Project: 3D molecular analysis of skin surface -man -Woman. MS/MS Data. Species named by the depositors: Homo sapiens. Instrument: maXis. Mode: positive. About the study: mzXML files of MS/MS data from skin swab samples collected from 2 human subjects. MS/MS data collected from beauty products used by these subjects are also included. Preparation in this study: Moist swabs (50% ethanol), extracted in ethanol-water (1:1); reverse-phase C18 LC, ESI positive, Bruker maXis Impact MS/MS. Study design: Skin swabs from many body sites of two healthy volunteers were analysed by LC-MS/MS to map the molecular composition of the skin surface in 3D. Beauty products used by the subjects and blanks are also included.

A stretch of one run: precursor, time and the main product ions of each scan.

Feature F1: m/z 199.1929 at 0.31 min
160.8150 100
155.0236 94
161.9982 92
110.9809 89
165.0518 89
182.1119 82
197.0790 82
164.0359 79
197.1227 77
127.0376 76
112.9700 74
156.9846 74
97.0728 73
172.9705 71
102.1307 69
154.9963 68
163.0575 68
180.0847 66
197.0329 66
96.9356 65
139.0458 63
145.0483 63
182.0555 63
110.0075 61
156.0287 61
162.0792 44

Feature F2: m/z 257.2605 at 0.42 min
195.9066 100
195.0607 92
139.0436 86
238.8206 82
195.1719 80
239.1467 78
137.0609 76
188.9833 74
255.1465 72
213.9783 70
177.1620 68
197.0697 66
173.1510 62
177.1090 62
133.0876 56

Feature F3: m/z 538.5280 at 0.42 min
509.9943 100
498.4918 65
98.9860 54
445.9032 50
500.5288 49
428.9975 46
441.1299 46
312.9348 44
332.0154 42
349.0458 42
489.4912 38
521.0135 37
452.7113 36
500.9964 36
501.4865 35
377.8849 34
490.0241 34
343.0415 33
87.1045 30
453.4653 28
453.6687 25
204.0331 18
365.2612 18
449.1490 17
518.9761 17
454.0714 15
513.1670 15
453.0416 8

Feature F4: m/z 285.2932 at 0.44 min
265.2544 100
153.1316 60
95.0873 58
97.0886 58
210.0979 53
145.9654 52
230.2302 50
201.1921 47
135.0045 43
225.2183 43
181.1225 41
201.1723 39
283.1841 37
221.9748 36
275.7551 5

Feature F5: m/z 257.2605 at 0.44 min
131.1093 100
181.1573 77
187.9234 73
103.0762 71
210.1181 71
253.8387 67
135.1179 61
153.1661 61
197.9703 60
214.9629 57
225.9804 57
255.0735 56
210.9006 53
153.0775 49
184.9265 43
221.1129 40
142.9899 34
226.7919 7

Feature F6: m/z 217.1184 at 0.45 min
199.9605 100
200.9184 92
213.1433 90
183.9698 87
159.0109 78
215.1205 77
154.9717 73
193.9922 70
144.9646 68
130.9954 67
131.9766 63
132.1046 62
157.0895 62
133.0280 57
198.0011 57
154.9940 53
176.9793 30
177.2282 23
199.8507 10

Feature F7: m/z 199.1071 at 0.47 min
158.9606 100
113.9664 51
151.9788 48
159.9658 45
177.9813 44
79.9959 42
115.9849 42
137.1028 41
160.9671 41
129.9792 40
128.9468 39
165.0519 38
156.9691 33
197.0809 33
182.9858 32
106.8991 31
139.1492 25
80.8847 23
112.0119 17
182.9634 17
183.0639 9

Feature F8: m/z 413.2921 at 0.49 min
411.2220 100
221.9006 51
352.8557 49
325.1976 44
388.2740 44
172.0190 43
316.8084 41
221.0388 39
370.0880 38
297.7986 37
222.9037 35
389.2060 35
223.1236 31
225.0032 30
374.1648 30
351.1830 28
247.9819 27
350.8959 25
374.9274 25
355.6761 7

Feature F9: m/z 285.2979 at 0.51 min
265.9516 100
153.1292 94
187.9725 94
244.8582 90
181.9081 86
223.0910 84
191.1892 82
215.1993 82
227.1996 82
268.1826 76
211.0509 74
247.2399 74
212.9835 72
265.2544 68
110.1078 66
242.0545 66
261.9170 66
113.0644 64
267.1342 64
188.8876 56
282.9742 56
246.2709 46
221.9837 40
246.1647 36

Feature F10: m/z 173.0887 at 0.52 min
133.0808 100
155.9742 75
124.9693 71
139.0554 71
155.1030 69
131.9926 66
90.9060 65
158.1138 63
130.9681 57
145.9606 53
148.0234 49
159.1916 47
171.0599 44

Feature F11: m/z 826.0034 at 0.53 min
581.9333 100
545.9236 88
355.9176 79
243.9156 76
145.9582 74
438.3548 71
266.8854 69
216.9544 67
527.0769 67
252.9358 66
348.9492 66
823.0262 64
236.9576 62
695.9434 60
321.9295 57
273.8565 55
339.8865 53
469.9145 53
586.1895 53
663.4269 52
822.0388 52
173.0541 50
307.1290 50
684.6605 48
248.9073 45
680.2054 45
358.9035 43
823.9913 43

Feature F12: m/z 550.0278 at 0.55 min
526.9866 100
538.4960 48
509.4815 33
517.9837 32
527.4993 31
539.0173 26
509.7646 21
510.0164 20
115.9605 19
251.2328 19
538.5372 18
422.9067 18
509.9622 18
531.9812 17
413.2715 17
421.9905 17
454.0332 16
267.0528 16
503.9895 16
516.9741 16
531.3388 16
519.5065 15
334.8679 15
452.9695 15
482.1924 15
529.9773 15
539.5305 14
503.1723 13

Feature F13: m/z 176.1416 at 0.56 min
158.1165 100
158.9597 96
158.0073 47
137.0259 40
137.8611 38
115.9592 37
140.9460 36
138.9524 31
128.9512 30
144.8879 30
160.0010 30
141.9603 29
130.0405 27
174.1080 27
143.1184 26
118.0903 26
157.0147 23
174.0844 22
159.9633 16

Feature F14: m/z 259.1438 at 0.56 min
257.2514 100
248.8633 77
257.0349 73
187.9245 72
201.9265 60
182.9024 56
185.1267 56
186.9344 42
128.9468 40
241.1110 40
217.9462 30
223.8793 30
239.2021 27

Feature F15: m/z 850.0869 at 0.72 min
808.9936 100
599.3040 79
564.9259 77
800.8322 77
643.7839 72
746.4641 72
808.0149 70
772.8172 68
666.6080 67
808.1585 65
819.0112 63
832.4607 63
581.0498 61
807.5590 61
807.9823 58
369.8849 56
544.2134 54
666.0327 54
505.6659 53
579.2236 53
589.7501 53
678.0215 53
771.5122 47
595.8160 46
749.4084 46
809.4375 46
604.9928 37
576.9892 28

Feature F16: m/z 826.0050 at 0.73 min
741.1183 100
541.8809 95
648.3159 80
783.3751 75
727.0462 69
771.1364 66
497.8474 59
554.4744 58
573.4193 58
693.9755 53
586.5504 51
323.7349 47
822.0189 47
772.9887 42
819.2219 31
477.3886 25
562.1293 25
371.9123 8

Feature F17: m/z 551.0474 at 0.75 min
526.9984 100
538.4925 96
508.9716 59
526.0034 56
117.9606 54
539.5075 54
530.0045 48
539.0110 45
382.9146 41
527.4811 39
164.9879 38
245.0418 38
534.0943 38
329.3663 37
518.4681 35
533.1198 34
533.5196 34
529.5098 33
548.5021 33
394.8361 31
398.3275 30
510.1373 30
488.2150 29
463.2510 29
491.2227 29
133.9752 28
380.9157 27
406.9684 27

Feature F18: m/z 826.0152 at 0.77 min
271.9366 100
257.9098 86
259.9656 84
581.9365 81
695.9379 79
694.6261 70
695.0930 68
583.9270 63
644.8652 63
263.9114 58
401.9101 58
541.8487 58
561.9315 56
627.0603 56
598.0626 53
689.9974 53
822.0155 51
171.9955 49
404.7556 47
681.8722 47
292.9286 46
357.9051 46
695.6807 46
758.4792 42
299.3253 40
359.8918 33
465.9749 32
736.9370 32

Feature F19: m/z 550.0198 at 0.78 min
538.5037 100
527.9908 67
527.0059 60
539.5023 56
538.9930 55
344.9533 40
525.9986 38
115.9679 37
391.3485 37
527.4791 35
508.9748 34
529.5146 32
320.9340 32
528.0274 32
539.9882 32
517.9979 31
460.8999 30
370.1991 27
527.5154 27
167.9406 27
540.4980 27
537.4893 26
113.9706 25
414.2025 23
528.5031 23
337.1550 23
439.6931 23
509.4770 23

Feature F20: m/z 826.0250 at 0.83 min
587.4962 100
357.8903 94
589.0696 89
274.9312 87
482.4243 87
689.1305 85
708.9180 85
729.5121 83
627.8683 79
728.4322 79
676.6293 77
711.8669 75
766.4363 75
421.8886 66
427.1202 66
464.9492 66
725.0685 64
746.0900 64
462.8533 62
511.1451 62
770.8390 62
236.1375 60
822.0324 60
694.9518 57
211.0625 55
633.9414 55
397.0500 53
476.0640 53

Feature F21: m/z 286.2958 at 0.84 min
164.9804 100
196.9832 58
144.0174 48
245.0172 47
227.0047 46
109.1015 45
169.9660 45
177.1462 45
225.0451 45
259.3117 45
264.1116 45
188.0790 44
258.8953 44
197.0279 43
239.1469 43
135.1202 42
131.9903 40
209.9538 40
234.0657 40
265.0373 40
202.0143 39
217.9963 39
113.0569 38
268.2673 38
149.1368 37
192.8769 37
244.2390 34
265.9030 34

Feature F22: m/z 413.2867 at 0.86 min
411.3442 100
367.2073 65
371.2414 65
177.8672 59
257.0956 57
342.8831 55
411.2433 55
299.8662 54
209.0780 53
355.2147 48
294.1629 47
355.3460 45
360.2393 45
411.4128 45
229.1384 43
243.9591 43
158.9883 40
255.0326 40
366.8641 39
357.1827 37
254.9082 35
283.0478 35
323.2054 28
344.8425 19
271.0809 16
207.7795 7

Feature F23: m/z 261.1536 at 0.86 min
177.0137 100
173.0751 89
184.9021 88
259.0745 79
220.1404 72
188.0707 67
243.0369 67
131.9720 65
186.9235 61
245.0825 54
245.8775 28
203.0706 9

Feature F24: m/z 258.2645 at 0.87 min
173.1567 100
154.9147 92
258.2615 92
149.1367 88
223.0553 88
123.1120 85
219.2084 85
219.0169 81
159.1414 77
225.0480 73
183.1797 65
187.9998 60
239.1529 48
184.1506 40
103.0762 33

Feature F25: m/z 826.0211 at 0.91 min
452.9370 100
248.9168 90
472.8909 88
693.9312 87
224.7825 80
695.8333 78
245.8932 73
264.0113 73
553.5944 72
358.8961 70
789.7775 68
545.9563 63
581.9190 63
175.9853 62
360.9083 62
305.8191 60
350.9259 58
583.9321 57
337.8937 55
823.0035 55
447.9388 53
760.6569 53
367.9246 52
339.9012 50
649.9897 45
267.9349 43
319.9403 43
615.8888 43

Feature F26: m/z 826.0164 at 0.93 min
245.8895 100
376.7253 51
491.8276 51
583.9225 49
360.8969 47
265.9159 44
469.9312 44
714.8857 44
245.9337 42
745.6115 42
621.2935 40
263.9041 39
581.9379 35
359.8014 34
413.2596 34
358.8847 33
336.8300 32
774.0854 32
694.0234 31
585.0723 29
694.8782 28
337.8924 27
584.9376 27
515.8845 16
642.9416 13
388.7509 8

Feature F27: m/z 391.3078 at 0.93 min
149.0234 100
377.3203 47
279.1628 41
327.1708 39
267.0789 37
167.0335 36
259.8595 34
313.1779 34
370.2051 34
309.1551 33
311.1698 33
313.3011 33
307.1569 31
361.0443 31
369.8509 31
305.1339 30
169.0307 30
239.0175 30
251.0784 29
301.9201 25
352.1721 23
229.0631 22
312.1785 21
334.1364 20
329.1860 19
348.2024 17
391.3093 11
368.9674 9

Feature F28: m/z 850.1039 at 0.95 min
807.9952 100
266.0391 77
380.0464 75
518.3142 71
810.0085 62
481.0918 60
378.9996 58
737.0773 57
529.4139 48
545.9327 48
753.0577 48
772.1318 48
773.3433 48
303.0205 42
636.8352 42
550.7744 40
809.0077 40
809.1152 40
763.9256 35
813.1108 34
549.1597 32
761.0901 25
712.4399 23

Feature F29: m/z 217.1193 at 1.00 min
215.0913 100
125.9902 94
173.9926 83
128.9920 70
196.9971 67
128.9378 65
188.0407 65
190.0133 56
158.9180 55
176.9343 47
114.0918 44
157.8811 17

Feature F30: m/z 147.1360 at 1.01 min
130.0119 100
128.9503 82
129.1127 65
111.1102 59
145.0748 39
132.0015 35
112.9574 31
130.9635 27
129.1684 13

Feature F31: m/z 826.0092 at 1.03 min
346.9705 100
694.0544 98
217.9579 91
335.9028 89
217.2035 78
622.4990 78
337.8898 75
467.9917 75
823.0109 75
447.7833 73
543.9676 69
506.5256 65
329.9914 64
230.0368 60
545.3423 60
821.9756 60
266.8804 58
623.3979 58
263.8979 56
693.9390 56
219.1140 55
250.9237 55
268.8639 55
675.9817 53
719.1588 53
393.9431 51
581.9299 47
764.9213 45

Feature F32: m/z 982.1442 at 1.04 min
922.0060 100
923.0111 67
778.3983 55
645.3199 43
674.8904 40
341.2267 33
836.8533 30
942.1301 29
324.1935 25
797.1256 25
896.3756 25
927.6185 25
490.4733 24
902.8277 22
943.9973 21
829.2029 18
904.6104 18
945.9821 18
845.5917 17
300.1349 9

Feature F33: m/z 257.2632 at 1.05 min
239.1496 100
174.9097 97
222.0161 95
214.9218 90
103.0760 83
201.1833 80
255.1208 73
185.9316 70
205.2171 66
199.1731 64
153.1265 63
187.1765 63
221.0327 61
187.0567 59
216.9278 58
197.0835 54
240.1323 54
241.0181 53
215.8505 49
178.9222 46
80.9563 42

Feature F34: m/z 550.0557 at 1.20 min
538.5030 100
526.4949 50
529.4875 37
529.9800 28
538.9921 27
310.8532 25
526.9921 25
524.5197 24
527.9846 23
304.8721 23
509.6550 23
438.9075 22
309.9662 20
337.1721 20
294.9644 20
114.1232 19
323.2150 19
363.1560 19
433.9438 19
527.5068 19
95.0112 19
444.1385 18
517.9683 18
527.1664 17
341.9318 16
472.9497 15
435.2215 14
483.2182 12

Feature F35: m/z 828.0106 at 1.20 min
825.9611 100
489.4675 48
685.4966 39
603.4846 32
781.4359 31
799.0177 31
536.4915 30
662.8660 30
772.7709 27
651.1293 27
562.0240 26
606.8526 25
735.6871 24
795.7192 24
581.9312 23
473.7550 20
735.4929 20
366.9962 20
558.9476 20
680.9349 20
693.9265 17
591.7412 12
728.8697 12
291.1864 4

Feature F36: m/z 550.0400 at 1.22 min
538.4933 100
526.9956 38
115.9620 31
538.5401 28
457.9710 25
508.9680 25
527.5092 23
539.5104 22
516.9860 20
519.4867 19
542.4819 19
155.1050 19
454.9396 19
531.9841 19
357.3846 18
304.9764 18
115.8967 18
530.5438 17
503.7958 16
538.9927 16
257.2543 15
431.9357 15
225.0562 15
437.1001 15
530.4934 15
237.9503 14
331.2134 14
517.9863 14

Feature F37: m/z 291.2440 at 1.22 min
160.1328 100
273.2236 38
99.9283 31
77.9286 30
142.1222 27
161.0632 27
276.0664 27
97.9903 24
144.0975 24
133.0642 24
253.1946 23
252.9065 22
227.9583 21
161.1403 20
192.9867 20
274.2114 20
105.9216 19
90.9417 18
254.1930 17
193.0254 17
235.9317 11
231.9627 8

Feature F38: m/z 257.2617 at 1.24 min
177.0237 100
99.9044 98
185.0774 90
238.9429 87
221.1506 85
219.2120 77
215.9992 75
187.9800 67
233.0490 67
223.0516 63
239.1490 60
193.9028 56
255.1902 50
238.1284 33
109.9216 31
255.2951 21
176.9019 10
210.0986 10

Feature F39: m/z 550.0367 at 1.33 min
526.9865 100
115.9603 83
527.4957 76
538.9975 55
210.9721 51
517.9930 48
542.4913 47
537.0081 45
538.5096 45
238.2790 41
401.7455 41
455.4280 41
380.2044 39
537.5063 38
319.9322 37
96.0167 36
473.2832 36
341.0126 35
225.9288 33
425.9351 33
511.3008 32
472.2448 31
548.3284 30
115.9353 28
545.9637 28
375.8362 25
532.9531 24
539.9866 20

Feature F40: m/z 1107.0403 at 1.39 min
183.0986 100
989.9407 44
589.9806 39
1021.9038 37
945.9977 35
206.9821 34
678.4137 34
894.5508 34
1040.9312 30
1063.9479 30
603.5629 29
187.0535 29
943.9652 28
797.6403 27
596.3198 26
766.4003 26
1074.4957 26
593.0442 26
921.9938 26
923.0395 25
945.0309 24
1029.8429 23
1022.9193 22
1083.9685 22
912.1709 22
268.1099 21
1039.9127 21
1070.0061 21

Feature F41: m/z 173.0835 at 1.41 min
155.9736 100
144.9569 95
149.9905 88
114.0935 83
100.9914 71
125.9652 69
170.9839 64
155.1050 55
158.0007 38

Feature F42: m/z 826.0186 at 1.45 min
650.3583 100
758.8995 96
624.2117 72
805.9353 72
817.0859 72
488.6758 68
560.0354 67
620.7809 67
533.8771 57
762.4725 57
543.3679 56
822.0251 54
479.9303 52
672.7762 50
761.2641 50
314.1673 44
754.8646 39
648.3553 35
681.5276 28
728.7898 13
422.4147 9
482.8688 9

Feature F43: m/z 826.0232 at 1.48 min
754.6406 100
689.4368 90
735.2832 86
469.4987 76
611.9918 73
731.0372 69
557.9794 65
738.1675 63
764.8263 59
413.2544 55
583.9258 53
404.9870 51
802.6565 49
547.9793 43
518.7753 33
448.7895 20

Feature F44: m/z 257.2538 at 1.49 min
154.9440 100
239.1477 88
186.0752 81
215.9616 81
115.9311 78
197.1475 78
221.1478 69
240.1412 69
228.1328 67
119.0891 60
178.9699 55
184.9666 55
111.0827 54
227.0101 51
135.0366 36
239.2323 12
171.1033 9

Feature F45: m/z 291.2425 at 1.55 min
160.1371 100
142.1198 78
273.2212 61
289.2107 53
130.1240 51
140.1105 46
160.1548 43
199.8079 43
249.0164 43
161.1454 41
265.9086 41
127.9180 40
128.9441 38
188.8186 37
141.1110 35
250.9830 35
289.1493 32
162.0611 31
199.0070 31
163.2108 30
175.8422 30
177.9410 29
230.8518 29
231.1301 28
200.9234 27
271.2013 22
231.0817 20
209.9473 16

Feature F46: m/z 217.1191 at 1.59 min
187.0671 100
174.9935 98
198.0117 82
211.0125 82
113.9639 78
186.0479 73
154.9959 71
176.9310 67

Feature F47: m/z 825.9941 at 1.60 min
741.2520 100
582.8294 95
515.8284 91
680.4575 89
309.7036 84
632.3667 78
766.2792 76
589.3863 75
632.0565 75
719.0074 75
823.0063 75
701.0479 71
715.9797 71
543.0800 69
771.8973 69
470.9094 67
673.8654 65
488.9263 64
810.9026 62
767.2380 60
611.9371 58
781.0968 58
442.8730 56
502.9476 56
693.6646 53
769.9524 51
543.7294 49
622.2440 49

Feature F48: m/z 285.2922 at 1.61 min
103.0758 100
187.1706 83
235.9348 69
247.2922 66
185.8009 62
214.8980 61
217.0269 60
115.0776 54
125.1357 53
144.9593 53
164.1552 53
146.9088 52
135.1197 51
196.9127 51
199.0266 50
145.1198 49
168.9214 49
97.1039 48
177.1190 48
224.0781 48
237.9350 48
124.1183 46
181.1165 46
193.9971 46
229.2175 44
143.1060 43
243.2253 43
163.9411 42

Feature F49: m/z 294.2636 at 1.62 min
160.1340 100
132.9702 38
223.9917 36
143.1203 30
193.1609 30
226.8660 28
188.9279 27
100.0397 25
143.8974 25
254.8660 24
277.2083 23
103.0920 22
274.2180 22
252.9730 20
273.7404 4

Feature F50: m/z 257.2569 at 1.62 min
148.0035 100
204.0068 96
113.9660 91
239.1552 89
241.0083 85
154.8102 83
174.9698 81
237.2203 74
236.9415 68
225.8690 62
255.1203 62
225.9796 45
215.2511 36

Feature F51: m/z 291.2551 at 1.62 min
160.1346 100
273.2190 81
172.9986 33
274.2284 30
289.1458 30
142.1236 26
144.1059 26
139.0384 24
108.0085 22
220.9938 22
158.1207 19
248.9756 19
161.0569 17
289.2169 3
